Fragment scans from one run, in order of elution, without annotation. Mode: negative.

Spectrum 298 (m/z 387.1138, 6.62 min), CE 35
# Large, above 50% of base peak
341.095
# Small, below 10%
241.983 368.992

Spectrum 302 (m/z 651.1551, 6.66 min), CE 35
# Large, above 50% of base peak
563.083 604.822
# Medium, 10-50%
262.765 299.029 487.119 501.706 516.988 558.852 563.992 608.286

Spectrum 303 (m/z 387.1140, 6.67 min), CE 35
# Large, above 50% of base peak
341.202
# Small, below 10%
368.849

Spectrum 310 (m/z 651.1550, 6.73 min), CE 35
# Large, above 50% of base peak
567.423 605.997 609.250 632.077 642.309
# Medium, 10-50%
525.872 562.922 583.397 629.616 632.945

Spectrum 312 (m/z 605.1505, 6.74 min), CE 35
# Large, above 50% of base peak
269.176 545.279 563.304
# Medium, 10-50%
473.252
# Small, below 10%
454.945 459.780 474.281 514.760 532.032 558.963

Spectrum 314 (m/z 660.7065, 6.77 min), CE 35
# Large, above 50% of base peak
352.875
# Medium, 10-50%
218.850 262.951 570.791 614.150 616.313 617.049 637.246 642.650
# Small, below 10%
568.356

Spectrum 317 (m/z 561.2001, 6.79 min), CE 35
# Large, above 50% of base peak
470.970 543.567
# Medium, 10-50%
414.918 425.988 486.962 498.899 514.741 517.777 532.879 537.686

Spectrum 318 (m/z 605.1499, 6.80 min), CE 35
# Large, above 50% of base peak
269.163 545.174 563.361
# Medium, 10-50%
459.807 473.349 515.168
# Small, below 10%
311.223 443.393 531.765 587.271

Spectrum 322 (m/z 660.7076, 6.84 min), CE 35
# Large, above 50% of base peak
352.929
# Medium, 10-50%
571.016 614.936 617.264 637.373
# Small, below 10%
218.754 263.052 308.934 572.053 634.793

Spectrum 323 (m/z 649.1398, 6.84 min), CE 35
# Large, above 50% of base peak
605.223
# Medium, 10-50%
561.020 587.726 602.741 603.905 626.396 630.618
# Small, below 10%
530.822 542.570 578.640

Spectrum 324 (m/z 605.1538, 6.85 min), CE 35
# Large, above 50% of base peak
269.113
# Medium, 10-50%
473.393 545.307 560.700 563.261
# Small, below 10%
311.303 413.489 443.088 515.929 531.865

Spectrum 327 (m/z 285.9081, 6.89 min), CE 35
# Large, above 50% of base peak
239.984
# Small, below 10%
123.042 257.118

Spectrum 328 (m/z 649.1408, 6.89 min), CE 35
# Large, above 50% of base peak
602.607 605.006
# Medium, 10-50%
311.067 564.480 577.455 581.049 589.394 617.815 619.874 626.800

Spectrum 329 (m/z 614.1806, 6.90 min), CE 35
# Large, above 50% of base peak
567.887 570.744 577.741
# Medium, 10-50%
341.413 397.019 467.934 524.568 525.802 586.700 596.878

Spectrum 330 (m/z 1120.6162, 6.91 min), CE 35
# Large, above 50% of base peak
1098.108 1104.061
# Medium, 10-50%
1077.216

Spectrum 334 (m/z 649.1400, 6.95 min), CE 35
# Large, above 50% of base peak
603.058 605.342 640.158
# Medium, 10-50%
313.097 531.122 578.687 587.872 607.077 625.944 628.405

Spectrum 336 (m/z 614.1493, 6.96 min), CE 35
# Large, above 50% of base peak
290.219 567.944
# Medium, 10-50%
392.132 434.464 478.512 485.337 523.689 525.738 546.813 599.716

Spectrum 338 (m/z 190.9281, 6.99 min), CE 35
# Large, above 50% of base peak
146.919

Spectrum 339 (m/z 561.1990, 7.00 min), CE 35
# Large, above 50% of base peak
473.014
# Medium, 10-50%
370.013 415.026 504.990 515.357 531.374
# Small, below 10%
498.900 500.282 504.052 516.880

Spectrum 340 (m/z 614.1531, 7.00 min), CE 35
# Large, above 50% of base peak
513.955 521.729 523.839 567.756 580.279 590.718 596.215
# Medium, 10-50%
569.994 570.961 586.224

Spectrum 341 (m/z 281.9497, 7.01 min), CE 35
# Large, above 50% of base peak
236.003
# Small, below 10%
111.009 238.221 266.977

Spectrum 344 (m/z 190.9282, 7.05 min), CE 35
# Large, above 50% of base peak
146.830

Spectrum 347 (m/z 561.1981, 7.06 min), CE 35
# Large, above 50% of base peak
514.892 515.787 543.067
# Medium, 10-50%
279.235 414.834 426.819 470.746 489.187
# Small, below 10%
516.522

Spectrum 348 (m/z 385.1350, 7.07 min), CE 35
# Large, above 50% of base peak
339.193
# Small, below 10%
297.856 306.045 340.321 341.016 342.325 367.105

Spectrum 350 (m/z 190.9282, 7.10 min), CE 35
# Large, above 50% of base peak
146.867

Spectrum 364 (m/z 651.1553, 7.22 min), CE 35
# Large, above 50% of base peak
605.065 632.990
# Medium, 10-50%
343.029 350.072 585.841 606.785 625.926 627.578
# Small, below 10%
576.657 605.859

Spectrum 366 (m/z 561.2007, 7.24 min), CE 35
# Large, above 50% of base peak
268.874 470.465 488.187 515.846 532.051
# Medium, 10-50%
343.311 471.128 476.986 488.949 538.370

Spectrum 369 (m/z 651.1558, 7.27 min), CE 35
# Large, above 50% of base peak
578.781 605.077
# Medium, 10-50%
268.976 343.076 550.338 583.479 606.729 607.551

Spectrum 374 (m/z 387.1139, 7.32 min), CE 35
# Large, above 50% of base peak
341.130
# Small, below 10%
368.913

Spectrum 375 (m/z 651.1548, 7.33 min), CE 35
# Large, above 50% of base peak
464.277 560.782 579.498 605.483 608.434 632.671 642.387
# Medium, 10-50%
583.629 586.828 587.602

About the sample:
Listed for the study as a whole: Petroselinum crispum, blank sample
MS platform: LTQ-FT (Thermo Fisher Scientific)
Sample: tissue: root; treatment: cultivation shelf grown; cultivar: Paramount
Study: LC-MS analysis of parsley
Repository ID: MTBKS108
